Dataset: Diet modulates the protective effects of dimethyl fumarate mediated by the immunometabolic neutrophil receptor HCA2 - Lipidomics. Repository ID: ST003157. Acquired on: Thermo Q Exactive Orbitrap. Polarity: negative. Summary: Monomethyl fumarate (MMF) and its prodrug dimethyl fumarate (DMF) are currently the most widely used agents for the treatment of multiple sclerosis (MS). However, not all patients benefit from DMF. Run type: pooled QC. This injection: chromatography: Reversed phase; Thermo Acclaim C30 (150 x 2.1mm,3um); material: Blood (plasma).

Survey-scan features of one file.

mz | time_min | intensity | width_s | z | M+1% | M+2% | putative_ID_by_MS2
838.6005 | 14.32 | 1.4e6 | 16 | 1 | 49 | 15 |
872.6870 | 14.39 | 1.7e6 | 14 | 1 | 53 | 16 |
826.6816 | 14.39 | 1.1e6 | 14 | 1 | 52 | 14 |
529.4640 | 14.47 | 1.7e7 | 12 | 1 | 40 | 8 |
665.3667 | 14.47 | 3.0e6 | 12 | 1 | 44 | 32 |
780.5944 | 14.47 | 2.9e6 | 12 | 1 | 48 | 14 |
675.3952 | 14.47 | 2.9e6 | 12 | 1 | 45 | 11 |
843.6628 | 14.59 | 4.1e6 | 19 | 1 | 52 | 15 | SM 41:2;O2, C46H91N2O6P [M+HCOO]-
728.5626 | 14.59 | 1.9e6 | 16 | 1 | 42 | - |
846.6707 | 14.59 | 1.6e6 | 13 | 1 | 53 | - |
800.6650 | 14.59 | 1.2e6 | 13 | 1 | 50 | 13 |
872.5815 | 14.64 | 1.0e6 | 15 | 1 | 55 | - |
804.5936 | 14.69 | 4.9e6 | 15 | 1 | 51 | - | C47H84NO7P [M-H]-
778.5762 | 14.78 | 8.9e6 | 16 | 1 | 50 | - | C45H82NO7P [M-H]-
1061.6389 | 14.78 | 2.4e6 | 25 | 1 | 54 | 19 |
1129.6256 | 14.78 | 1.2e6 | 25 | 1 | 51 | - |
846.5644 | 14.78 | 1.1e6 | 16 | 1 | 59 | - |
857.6762 | 14.84 | 2.0e8 | 16 | 1 | 54 | 16 | SM 42:2;O2, C47H93N2O6P [M+HCOO]-
797.6535 | 14.84 | 2.6e7 | 16 | 1 | 50 | 14 |
925.6635 | 14.84 | 2.1e7 | 16 | 1 | 57 | 16 | C49H95N2NaO10P-
1670.3512 | 14.84 | 1.1e7 | 13 | 1 | 106 | 62 |
993.6509 | 14.84 | 5.3e6 | 20 | 1 | 55 | 20 |
1738.3375 | 14.84 | 4.8e6 | 16 | 1 | 105 | 57 |
868.6438 | 14.84 | 2.6e6 | 19 | 1 | 55 | 27 |
871.6923 | 14.84 | 2.2e6 | 16 | 1 | 65 | 14 | C49H96N2O8P-
1806.3245 | 14.84 | 2.2e6 | 16 | 1 | 118 | 61 |
2484.0194 | 14.84 | 1.8e6 | 10 | - | - | - |
847.6470 | 14.84 | 1.1e6 | 16 | 1 | 59 | 47 |
1874.3101 | 14.84 | 1.0e6 | 16 | 1 | 114 | 78 |
939.6783 | 14.84 | 1.0e6 | 16 | 1 | 48 | 19 | C50H97N2NaO10P-
2551.0017 | 14.84 | 9.8e5 | 10 | 1 | 159 | - |
1482.9046 | 14.89 | 3.5e7 | 14 | 1 | 86 | 41 |
1170.7915 | 14.89 | 2.0e6 | 10 | - | - | - |
1550.8920 | 14.89 | 1.9e6 | 17 | 1 | 90 | 48 |
1003.6057 | 14.89 | 1.6e6 | 16 | 1 | 67 | 26 |
1612.1264 | 14.89 | 9.3e5 | 14 | - | - | - |
2295.5714 | 14.89 | 9.3e5 | 10 | 1 | 159 | - |
730.5765 | 14.95 | 2.3e6 | 16 | 1 | 49 | 16 | C41H81NO7P-
664.5899 | 14.95 | 1.1e6 | 14 | 1 | 47 | - |
840.6587 | 14.95 | 1.0e6 | 14 | 1 | 56 | - |
806.6081 | 15.01 | 9.8e5 | 19 | 1 | 52 | 30 |
834.6246 | 15.07 | 5.0e6 | 16 | 1 | 51 | 13 | PC 36:0, C44H88NO8P [M+HCOO]-
860.6400 | 15.07 | 4.7e6 | 28 | 1 | 55 | 18 |
638.5739 | 15.07 | 1.2e6 | 12 | 1 | 40 | - |
831.6619 | 15.11 | 4.4e7 | 16 | 1 | 52 | 15 |
899.6489 | 15.11 | 6.6e6 | 16 | 1 | 52 | 17 |
771.6394 | 15.11 | 6.5e6 | 16 | 1 | 49 | 14 |
967.6364 | 15.11 | 2.5e6 | 18 | 1 | 56 | 17 |
754.5770 | 15.11 | 2.4e6 | 16 | 1 | 45 | - | C43H81NO7P-
780.5927 | 15.16 | 9.7e6 | 15 | 1 | 49 | 14 | C45H84NO7P [M-H]-
848.5805 | 15.16 | 1.5e6 | 15 | 1 | 46 | 17 | C46H84NNaO9P-
1035.6237 | 15.16 | 1.4e6 | 18 | 1 | 53 | 20 |
830.6745 | 15.16 | 1.1e6 | 12 | - | - | - |
690.6058 | 15.21 | 2.7e6 | 14 | 1 | 45 | 13 |
854.6747 | 15.27 | 3.5e7 | 11 | 1 | 56 | 16 | C49H92NO10-
808.6690 | 15.27 | 1.6e7 | 11 | 1 | 53 | 15 | C48H91NO8 [M-H]-
922.6623 | 15.27 | 4.0e6 | 14 | 1 | 57 | 18 |
844.6457 | 15.27 | 3.9e6 | 17 | 1 | 53 | 36 |
871.6636 | 15.27 | 2.4e6 | 14 | 1 | 56 | - |
898.7008 | 15.27 | 1.9e6 | 11 | - | - | - |
644.5999 | 15.27 | 1.6e6 | 14 | 1 | 46 | 13 |
1102.8522 | 15.27 | 1.0e6 | 11 | 1 | 76 | - |
527.4476 | 15.32 | 3.4e6 | 11 | 1 | 39 | - |
756.5937 | 15.44 | 4.2e6 | 14 | 1 | 45 | 12 | C43H84NO7P [M-H]-
828.6600 | 15.48 | 1.8e7 | 11 | 1 | 53 | 15 |
782.6537 | 15.48 | 9.9e6 | 11 | 1 | 50 | 14 | C46H88NO8-
818.6318 | 15.48 | 2.2e6 | 14 | 1 | 54 | 42 |
896.6463 | 15.48 | 2.1e6 | 11 | 1 | 56 | 16 | C48H89F3NO10-
797.6559 | 15.52 | 1.4e6 | 18 | - | - | - |
858.6814 | 15.58 | 6.4e6 | 15 | 1 | 60 | - |
925.6660 | 15.58 | 2.2e6 | 18 | - | - | - |
527.4484 | 15.68 | 3.5e7 | 12 | 1 | 39 | 8 |
1496.9235 | 15.70 | 1.0e6 | 12 | 1 | 85 | 43 |
664.6278 | 15.78 | 2.7e6 | 14 | 1 | 48 | 11 |
710.6336 | 15.78 | 2.2e6 | 14 | 1 | 49 | 12 | C43H84NO6-
871.6961 | 15.78 | 1.4e6 | 15 | 1 | 57 | 16 |
638.6115 | 15.93 | 4.4e6 | 12 | 1 | 46 | 11 |
684.6172 | 15.93 | 3.5e6 | 12 | 1 | 44 | 11 | C41H82NO6-
674.5886 | 15.93 | 9.3e5 | 9 | 1 | 43 | 36 |
844.6906 | 16.01 | 1.7e6 | 10 | - | - | - |
890.6966 | 16.01 | 1.1e6 | 12 | 1 | 55 | 18 |
845.6787 | 16.06 | 2.5e7 | 15 | 1 | 53 | 15 | SM 41:1;O2, C46H93N2O6P [M+HCOO]-
913.6659 | 16.06 | 4.8e6 | 15 | 1 | 56 | 16 |
785.6555 | 16.06 | 3.2e6 | 15 | 1 | 50 | 14 |
981.6535 | 16.06 | 2.4e6 | 15 | 1 | 56 | 16 |
1049.6411 | 16.06 | 1.5e6 | 16 | 1 | 57 | 18 |
1117.6282 | 16.06 | 1.1e6 | 16 | 1 | 53 | 20 |
808.6261 | 16.23 | 1.5e6 | 12 | 1 | 49 | 13 |
842.6765 | 16.27 | 8.5e6 | 11 | 1 | 54 | 17 | C48H92NO10-
796.6705 | 16.27 | 4.0e6 | 11 | 1 | 52 | 13 | C47H91NO8 [M-H]-
910.6642 | 16.27 | 1.3e6 | 11 | 1 | 53 | 18 | C49H91F3NO10-
874.7030 | 16.29 | 1.6e6 | 12 | 1 | 56 | 17 |
828.6977 | 16.29 | 1.0e6 | 12 | 1 | 54 | 16 |
692.6220 | 16.56 | 1.3e7 | 11 | 1 | 49 | 13 | C43H82NO5-
646.6163 | 16.56 | 7.5e6 | 11 | 1 | 48 | 11 | C42H80NO3-
682.5934 | 16.56 | 3.2e6 | 11 | 1 | 47 | 34 |
709.6121 | 16.56 | 3.2e6 | 11 | 1 | 45 | 12 |
791.5392 | 16.56 | 9.8e5 | 10 | 1 | 46 | 15 |
758.6089 | 16.60 | 2.2e6 | 14 | 1 | 49 | 20 |
652.6259 | 16.70 | 3.8e6 | 13 | 1 | 47 | 10 | C41H82NO4-
